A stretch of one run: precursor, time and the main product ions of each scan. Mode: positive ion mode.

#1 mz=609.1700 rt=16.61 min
**very strong, above 60% of base peak** 162.9671, 236.9859, 387.0681
**strong, 25-60%** 313.0242, 239.0095, 311.0415, 385.0643, 312.0543, 238.0202, 386.1915

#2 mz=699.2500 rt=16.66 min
**very strong, above 60% of base peak** 356.1067, 355.1086, 578.1301
**strong, 25-60%** 639.4064, 682.4531
**medium, 5-25%** 595.6124, 681.3378, 577.0309, 298.0843, 596.2238

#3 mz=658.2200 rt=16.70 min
**very strong, above 60% of base peak** 237.0796
**strong, 25-60%** 239.0761, 238.0801
**medium, 5-25%** 163.0606, 311.0984
**weak, below 5%** 313.0951

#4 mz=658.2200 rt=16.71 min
**very strong, above 60% of base peak** 609.1139
**medium, 5-25%** 608.4929, 237.0413, 239.0093

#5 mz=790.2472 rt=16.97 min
**very strong, above 60% of base peak** 355.0703, 237.0796
**strong, 25-60%** 341.0179, 281.0514, 359.0289, 285.0099, 299.0620
**medium, 5-25%** 184.0734, 149.0450, 266.9990

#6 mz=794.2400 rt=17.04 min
**very strong, above 60% of base peak** 184.0736
**medium, 5-25%** 185.0771, 357.0682, 237.0794, 355.0702
**weak, below 5%** 239.0770, 356.0712, 358.0661

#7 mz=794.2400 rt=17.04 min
**very strong, above 60% of base peak** 744.9034
**strong, 25-60%** 507.0594, 505.0938, 759.2162, 184.1544, 506.0828
**medium, 5-25%** 431.0672, 735.5168, 433.1611, 283.1561

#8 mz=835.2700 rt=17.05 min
**very strong, above 60% of base peak** 650.5397, 649.3964
**strong, 25-60%** 748.4087, 491.0321, 730.1649, 628.4896, 285.0389, 818.0385, 183.9781, 711.4216

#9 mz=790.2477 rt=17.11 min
**very strong, above 60% of base peak** 355.0704, 237.0797
**strong, 25-60%** 341.0181, 184.0733, 281.0516, 359.0292
**medium, 5-25%** 299.0620, 285.0102, 223.0636, 429.0876

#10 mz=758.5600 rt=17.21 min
**very strong, above 60% of base peak** 184.0320
**strong, 25-60%** 185.0265
**medium, 5-25%** 185.9906

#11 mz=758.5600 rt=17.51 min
**very strong, above 60% of base peak** 184.0337
**strong, 25-60%** 185.0338
**medium, 5-25%** 186.0467

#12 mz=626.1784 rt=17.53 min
**very strong, above 60% of base peak** 355.0704
**medium, 5-25%** 221.0846, 281.0515, 237.0797, 285.0100, 299.0621, 400.9848, 415.0375
**weak, below 5%** 149.0450, 266.9992

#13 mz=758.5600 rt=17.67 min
**very strong, above 60% of base peak** 184.0049
**strong, 25-60%** 184.9972
**medium, 5-25%** 186.0045

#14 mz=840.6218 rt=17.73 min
**very strong, above 60% of base peak** 782.4940, 560.2551, 556.1791, 781.5281
**strong, 25-60%** 655.6066, 780.4536, 808.4459
**medium, 5-25%** 739.5887, 805.2946, 822.5662

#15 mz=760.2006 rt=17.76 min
**very strong, above 60% of base peak** 355.0701, 184.0734
**strong, 25-60%** 281.0514, 223.0639, 299.0618
**medium, 5-25%** 285.0098, 185.0770, 225.0430, 186.0778, 341.0178

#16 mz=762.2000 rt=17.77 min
**very strong, above 60% of base peak** 355.0703, 357.0679, 223.0639, 281.0511
**strong, 25-60%** 356.0703, 299.0613, 283.0484, 225.0452, 282.0517, 285.0095

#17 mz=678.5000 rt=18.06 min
**very strong, above 60% of base peak** 537.4855
**medium, 5-25%** 536.6512, 535.4800

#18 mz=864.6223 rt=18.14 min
**very strong, above 60% of base peak** 806.5302
**strong, 25-60%** 846.6884
**medium, 5-25%** 522.4711, 521.5762
**weak, below 5%** 804.6317

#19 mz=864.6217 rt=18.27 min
**very strong, above 60% of base peak** 806.4534, 846.5211
**medium, 5-25%** 522.4527, 521.4662, 520.5461

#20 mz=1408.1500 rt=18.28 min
**very strong, above 60% of base peak** 704.5300, 703.5497, 887.5763
**strong, 25-60%** 886.5907
**medium, 5-25%** 705.5241, 888.5405
**weak, below 5%** 718.5143

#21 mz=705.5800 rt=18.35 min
**very strong, above 60% of base peak** 184.0733
**strong, 25-60%** 185.0769
**medium, 5-25%** 186.0777

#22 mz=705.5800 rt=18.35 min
**very strong, above 60% of base peak** 184.0057
**strong, 25-60%** 185.0137
**medium, 5-25%** 687.5899, 186.0866
**weak, below 5%** 686.4843

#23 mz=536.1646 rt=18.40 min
**very strong, above 60% of base peak** 281.0515, 299.0620
**strong, 25-60%** 415.0373, 149.0450
**medium, 5-25%** 147.0658, 341.0181, 221.0846, 344.9768, 326.9661, 223.0639

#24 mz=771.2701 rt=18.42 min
**very strong, above 60% of base peak** 184.0514
**strong, 25-60%** 711.3884
**medium, 5-25%** 712.4545, 647.5465, 184.9696

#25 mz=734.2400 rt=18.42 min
**very strong, above 60% of base peak** 685.0170, 184.0087
**medium, 5-25%** 184.9922, 239.0181
**weak, below 5%** 237.0152

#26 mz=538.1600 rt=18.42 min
**very strong, above 60% of base peak** 283.0486, 281.0515, 417.0351, 149.0450, 301.0594
**strong, 25-60%** 299.0619, 282.0519, 147.0657, 300.0625, 346.9743

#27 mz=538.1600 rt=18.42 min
**very strong, above 60% of base peak** 521.0477
**strong, 25-60%** 505.0602
**medium, 5-25%** 283.0232, 281.0611
**weak, below 5%** 282.0779

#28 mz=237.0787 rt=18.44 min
**very strong, above 60% of base peak** 207.0908
**strong, 25-60%** 104.0149
**medium, 5-25%** 139.1094, 163.1453, 89.1155, 190.9374

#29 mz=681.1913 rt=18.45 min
**very strong, above 60% of base peak** 237.0797
**strong, 25-60%** 163.0607
**medium, 5-25%** 281.0516, 149.0450, 221.0848, 299.0620, 355.0706, 311.0982, 225.0433, 181.0713

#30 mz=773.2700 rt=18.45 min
**very strong, above 60% of base peak** 184.0734
**medium, 5-25%** 185.0769, 186.0777, 598.9479, 103.1136
**weak, below 5%** 236.0570, 136.9863, 207.0406, 529.7860, 177.0188

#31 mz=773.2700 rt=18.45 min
**very strong, above 60% of base peak** 184.1547, 713.3549
**strong, 25-60%** 184.9677
**medium, 5-25%** 714.3990, 389.3676, 685.4672, 385.2666, 755.6652, 639.3023, 371.9989

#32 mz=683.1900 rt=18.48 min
**very strong, above 60% of base peak** 237.0797
**strong, 25-60%** 239.0764, 163.0606, 238.0802
**medium, 5-25%** 149.0450, 221.0841, 165.0574, 281.0513, 283.0471, 299.0643

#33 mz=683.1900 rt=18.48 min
**very strong, above 60% of base peak** 237.0713
**strong, 25-60%** 239.0556, 238.0593
**medium, 5-25%** 162.9541, 311.1293, 387.0851, 461.1332, 385.0371, 313.1237
**weak, below 5%** 459.1479

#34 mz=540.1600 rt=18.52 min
**very strong, above 60% of base peak** 283.0485, 419.0324
**strong, 25-60%** 301.0592, 149.0448, 285.0459, 151.0415, 284.0493, 282.0519, 281.0518, 303.0561

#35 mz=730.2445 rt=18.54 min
**very strong, above 60% of base peak** 681.0939
**medium, 5-25%** 237.0435, 680.4730

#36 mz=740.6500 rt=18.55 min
**very strong, above 60% of base peak** 184.0404
**strong, 25-60%** 185.0092
**medium, 5-25%** 722.6020, 186.0522, 599.4738

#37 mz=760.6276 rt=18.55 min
**very strong, above 60% of base peak** 577.5632
**strong, 25-60%** 701.5567, 184.0735
**medium, 5-25%** 146.9819, 185.0771
**weak, below 5%** 760.6317

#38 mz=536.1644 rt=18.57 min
**very strong, above 60% of base peak** 281.0516
**strong, 25-60%** 299.0622, 415.0375, 149.0451
**medium, 5-25%** 341.0182, 147.0658, 344.9770, 221.0846, 326.9664, 223.0640

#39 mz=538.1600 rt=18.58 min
**very strong, above 60% of base peak** 283.0484, 417.0350, 281.0513, 149.0449, 301.0592
**strong, 25-60%** 299.0619, 282.0518, 300.0620, 147.0656
**medium, 5-25%** 343.0154

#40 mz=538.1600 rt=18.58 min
**very strong, above 60% of base peak** 520.9783
**strong, 25-60%** 504.9473
**medium, 5-25%** 282.9385, 280.9654
**weak, below 5%** 282.0358

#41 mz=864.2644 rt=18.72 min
**very strong, above 60% of base peak** 355.0702
**strong, 25-60%** 237.0795, 341.0181, 281.0507
**medium, 5-25%** 526.3297, 285.0099, 266.9983, 359.0295, 299.0617, 149.0451

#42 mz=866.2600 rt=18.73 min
**very strong, above 60% of base peak** 817.1605, 355.0962
**strong, 25-60%** 357.0849, 831.1025, 356.1008, 816.4969
**medium, 5-25%** 505.0624, 429.0839, 431.1602, 579.0498

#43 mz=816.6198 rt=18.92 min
**very strong, above 60% of base peak** 758.5057, 631.4854
**medium, 5-25%** 675.5591, 799.4290

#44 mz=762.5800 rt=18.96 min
**very strong, above 60% of base peak** 184.0734
**strong, 25-60%** 186.0778, 185.0770
**medium, 5-25%** 187.0813
**weak, below 5%** 124.9998

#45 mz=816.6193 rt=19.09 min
**very strong, above 60% of base peak** 758.4918
**strong, 25-60%** 631.5841, 675.5051
**medium, 5-25%** 757.4503
**weak, below 5%** 184.0434, 798.7274

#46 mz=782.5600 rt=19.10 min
**very strong, above 60% of base peak** 184.0733
**strong, 25-60%** 599.4929
**medium, 5-25%** 723.4857, 146.9818, 782.5592, 598.4901, 577.5109
**weak, below 5%** 722.4799

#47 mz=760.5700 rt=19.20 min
**very strong, above 60% of base peak** 184.0383
**strong, 25-60%** 185.0033
**medium, 5-25%** 186.0137

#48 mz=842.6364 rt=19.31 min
**very strong, above 60% of base peak** 783.3704
**strong, 25-60%** 784.5336
**medium, 5-25%** 659.4434, 657.5673

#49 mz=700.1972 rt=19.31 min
**very strong, above 60% of base peak** 237.0795
**strong, 25-60%** 341.0178, 429.0887, 355.0702, 359.0288
**medium, 5-25%** 221.0846, 149.0449, 281.0513, 163.0606, 225.0431

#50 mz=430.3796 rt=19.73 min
**very strong, above 60% of base peak** 165.0637, 164.0663, 205.0878
**medium, 5-25%** 387.3991, 166.0842, 412.4560, 402.4302, 136.0755, 163.0287, 219.2289

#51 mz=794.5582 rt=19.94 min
**very strong, above 60% of base peak** 184.0735
**strong, 25-60%** 146.9820, 611.5015
**medium, 5-25%** 589.5203, 735.4954

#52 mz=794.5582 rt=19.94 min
**very strong, above 60% of base peak** 735.4422
**medium, 5-25%** 611.4767, 184.0024

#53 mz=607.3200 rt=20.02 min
**very strong, above 60% of base peak** 607.3224
**strong, 25-60%** 280.1180, 279.1146
**medium, 5-25%** 281.1204, 223.0524, 298.1284, 297.1250, 336.1808, 224.0551, 344.0898

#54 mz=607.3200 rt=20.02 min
**very strong, above 60% of base peak** 280.1195, 279.1194, 550.2499, 551.2222
**strong, 25-60%** 494.1709, 336.1855, 495.1894, 241.0535, 281.0970, 335.1887

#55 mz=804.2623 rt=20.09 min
**very strong, above 60% of base peak** 755.1678
**medium, 5-25%** 237.0582, 754.2189

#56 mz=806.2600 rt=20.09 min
**very strong, above 60% of base peak** 237.0796
**strong, 25-60%** 238.0802, 239.0761
**medium, 5-25%** 311.0982, 623.5017

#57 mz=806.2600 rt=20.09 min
**very strong, above 60% of base peak** 757.0571
**medium, 5-25%** 756.0765, 236.9866, 747.3794, 237.9975
**weak, below 5%** 238.9872

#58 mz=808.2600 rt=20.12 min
**very strong, above 60% of base peak** 237.0795, 239.0759
**strong, 25-60%** 238.0800
**medium, 5-25%** 184.0733, 240.0774, 624.5035
**weak, below 5%** 313.0956, 241.0721, 146.9820

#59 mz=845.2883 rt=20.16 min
**very strong, above 60% of base peak** 785.5024
**strong, 25-60%** 786.6227
**medium, 5-25%** 784.8082, 550.4500, 184.1327, 832.6154, 552.3344, 759.5791, 797.4756
**weak, below 5%** 506.4870

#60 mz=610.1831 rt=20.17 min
**very strong, above 60% of base peak** 355.0705
**strong, 25-60%** 221.0847
**medium, 5-25%** 281.0517, 285.0101, 400.9852, 149.0451, 299.0622, 266.9994, 415.0376, 239.0955

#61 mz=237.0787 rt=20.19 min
**very strong, above 60% of base peak** 219.2318, 179.0171
**strong, 25-60%** 207.0833, 123.0978
**medium, 5-25%** 175.0915, 73.0325, 192.1956, 177.1848, 107.0077, 103.9489

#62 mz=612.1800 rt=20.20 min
**very strong, above 60% of base peak** 357.0678, 355.0704
**strong, 25-60%** 356.0709, 221.0846
**medium, 5-25%** 402.9827, 149.0450, 281.0515, 285.0098, 283.0482, 223.0809

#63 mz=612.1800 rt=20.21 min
**very strong, above 60% of base peak** 357.0761
**strong, 25-60%** 355.0514, 356.0807
**medium, 5-25%** 579.0561, 595.0754, 283.0423
**weak, below 5%** 373.1706

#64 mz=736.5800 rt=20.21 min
**very strong, above 60% of base peak** 183.9832
**medium, 5-25%** 184.9814, 185.9781

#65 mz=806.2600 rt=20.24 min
**very strong, above 60% of base peak** 237.0795
**strong, 25-60%** 239.0759, 238.0799
**medium, 5-25%** 311.0981

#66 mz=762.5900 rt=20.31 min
**very strong, above 60% of base peak** 183.9798
**strong, 25-60%** 184.9848
**medium, 5-25%** 186.0049

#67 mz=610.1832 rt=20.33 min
**very strong, above 60% of base peak** 355.0701
**strong, 25-60%** 221.0844
**medium, 5-25%** 281.0513, 285.0098, 400.9846, 149.0449, 299.0618, 266.9991, 415.0369, 239.0952

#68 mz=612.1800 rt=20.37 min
**very strong, above 60% of base peak** 357.0309
**strong, 25-60%** 355.0259, 356.0494
**medium, 5-25%** 579.1663
**weak, below 5%** 283.0926

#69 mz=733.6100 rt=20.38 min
**very strong, above 60% of base peak** 184.0720
**strong, 25-60%** 185.0770
**medium, 5-25%** 715.6732, 186.0864

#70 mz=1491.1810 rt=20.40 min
**very strong, above 60% of base peak** 944.6124, 943.5804, 761.5392, 760.5242
**strong, 25-60%** 731.5858, 732.5905
**medium, 5-25%** 774.5540, 775.6635

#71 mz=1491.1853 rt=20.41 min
**very strong, above 60% of base peak** 943.5094, 760.4728
**strong, 25-60%** 731.4692
**medium, 5-25%** 774.4700

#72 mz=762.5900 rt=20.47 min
**very strong, above 60% of base peak** 183.9839
**strong, 25-60%** 184.9533
**medium, 5-25%** 185.9781

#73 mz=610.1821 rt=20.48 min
**very strong, above 60% of base peak** 355.0703
**strong, 25-60%** 221.0845
**medium, 5-25%** 281.0513, 285.0099, 400.9846, 149.0449, 299.0618, 266.9993, 415.0371, 239.0953

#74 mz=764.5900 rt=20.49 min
**very strong, above 60% of base peak** 184.0733
**strong, 25-60%** 186.0777, 185.0770
**medium, 5-25%** 187.0811
**weak, below 5%** 124.9997

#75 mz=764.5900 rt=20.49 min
**very strong, above 60% of base peak** 184.0348
**strong, 25-60%** 186.0243, 185.0237
**medium, 5-25%** 187.0208

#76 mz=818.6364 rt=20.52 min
**very strong, above 60% of base peak** 760.4869
**strong, 25-60%** 633.5590
**medium, 5-25%** 184.0797, 677.4154, 759.6143

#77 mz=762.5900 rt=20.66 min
**very strong, above 60% of base peak** 184.0210
**strong, 25-60%** 185.0162
**medium, 5-25%** 186.1288

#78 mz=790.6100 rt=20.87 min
**very strong, above 60% of base peak** 184.0735
**strong, 25-60%** 185.0771, 186.0778
**medium, 5-25%** 187.0816
**weak, below 5%** 124.9999

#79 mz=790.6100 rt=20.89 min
**very strong, above 60% of base peak** 184.0424
**strong, 25-60%** 185.0629, 186.0501
**medium, 5-25%** 187.0280

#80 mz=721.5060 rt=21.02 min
**very strong, above 60% of base peak** 580.5405, 661.3365, 597.5516, 663.6214
**strong, 25-60%** 280.3181, 686.5406, 704.5132, 703.5977, 184.1207, 545.2103

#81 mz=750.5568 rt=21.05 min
**very strong, above 60% of base peak** 146.9818
**strong, 25-60%** 184.0732, 626.5211, 604.5391
**medium, 5-25%** 185.0771, 625.5173, 603.5351, 147.9862, 95.0863, 387.2883

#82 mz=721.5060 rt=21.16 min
**very strong, above 60% of base peak** 184.0733
**strong, 25-60%** 185.0771
**medium, 5-25%** 186.0779

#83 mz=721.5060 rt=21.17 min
**very strong, above 60% of base peak** 184.0266
**strong, 25-60%** 185.0191, 186.0710
**medium, 5-25%** 481.3832, 597.5629, 575.5518, 480.4564
**weak, below 5%** 479.4573

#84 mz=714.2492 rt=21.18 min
**very strong, above 60% of base peak** 236.9993
**medium, 5-25%** 311.0194, 371.0130, 354.9539, 385.0162, 207.0286, 444.9939
**weak, below 5%** 458.9779

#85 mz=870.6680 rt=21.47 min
**very strong, above 60% of base peak** 812.5124
**medium, 5-25%** 811.4927, 685.6132, 852.8502
**weak, below 5%** 834.6108

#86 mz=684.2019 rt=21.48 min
**very strong, above 60% of base peak** 341.0179, 355.0703, 359.0288
**strong, 25-60%** 221.0845, 429.0888, 149.0449, 225.0431
**medium, 5-25%** 281.0515, 285.0100, 400.9849

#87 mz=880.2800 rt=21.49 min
**very strong, above 60% of base peak** 237.0793
**strong, 25-60%** 238.0799
**medium, 5-25%** 239.0757, 311.0982
**weak, below 5%** 163.0604

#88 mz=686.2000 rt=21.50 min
**very strong, above 60% of base peak** 341.0176, 343.0154, 221.0844, 359.0287, 361.0259, 342.0182, 357.0677
**strong, 25-60%** 149.0448, 355.0700, 225.0430

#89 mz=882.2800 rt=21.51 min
**very strong, above 60% of base peak** 237.0797
**strong, 25-60%** 239.0762, 238.0802
**medium, 5-25%** 240.0776, 163.0604
**weak, below 5%** 311.0972, 313.0963, 223.0643

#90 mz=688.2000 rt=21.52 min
**very strong, above 60% of base peak** 431.0195, 433.0308
**strong, 25-60%** 432.0394, 430.0337
**medium, 5-25%** 357.0114, 429.0081, 358.9956, 343.0661, 358.0107, 345.0465

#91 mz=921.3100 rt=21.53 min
**very strong, above 60% of base peak** 835.6264, 836.6166
**medium, 5-25%** 903.7433, 471.5293, 768.6348
**weak, below 5%** 861.5648, 636.6661, 528.2368, 862.7195

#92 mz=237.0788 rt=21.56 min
**very strong, above 60% of base peak** 104.0739, 219.0873
**strong, 25-60%** 191.0927, 179.2039, 177.0910
**medium, 5-25%** 207.1944, 218.2564, 172.0845, 187.1112, 195.1809

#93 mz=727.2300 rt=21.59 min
**very strong, above 60% of base peak** 708.7067, 710.5389, 633.3608
**strong, 25-60%** 365.3264, 461.2726, 709.4674, 572.6517, 445.3547, 254.9439, 597.3350

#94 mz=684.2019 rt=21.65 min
**very strong, above 60% of base peak** 341.0179, 359.0290, 355.0704
**strong, 25-60%** 221.0846, 429.0888
**medium, 5-25%** 149.0450, 225.0431, 281.0515, 400.9851, 285.0100

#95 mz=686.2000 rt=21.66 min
**very strong, above 60% of base peak** 343.0160, 341.0174
**strong, 25-60%** 221.0845, 361.0260, 342.0182, 357.0683, 355.0704, 149.0450, 359.0287, 360.0290

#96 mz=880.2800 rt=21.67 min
**very strong, above 60% of base peak** 237.0794
**medium, 5-25%** 238.0800, 239.0758, 311.0989
**weak, below 5%** 163.0601

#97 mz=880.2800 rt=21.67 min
**very strong, above 60% of base peak** 831.1846
**medium, 5-25%** 830.3536, 237.0619, 238.1278, 829.3971
**weak, below 5%** 609.2289

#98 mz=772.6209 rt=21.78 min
**very strong, above 60% of base peak** 183.9897
**strong, 25-60%** 631.4947
**medium, 5-25%** 197.9866, 184.9400
**weak, below 5%** 630.5179

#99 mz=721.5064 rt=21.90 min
**very strong, above 60% of base peak** 184.0733
**medium, 5-25%** 185.0772

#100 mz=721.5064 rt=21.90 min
**very strong, above 60% of base peak** 184.0185
**strong, 25-60%** 703.5848, 661.5551
**medium, 5-25%** 704.5287, 597.5109, 702.5283, 184.9122, 575.5168, 580.5323, 633.4840

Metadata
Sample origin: Homo sapiens
Instrument: LTQ Velos ETD
Sample: clinical group: undiagnosed disease network participant (proband or relative); material: blood plasma; method: LC-MS/MS lipidomics positive mode
Title: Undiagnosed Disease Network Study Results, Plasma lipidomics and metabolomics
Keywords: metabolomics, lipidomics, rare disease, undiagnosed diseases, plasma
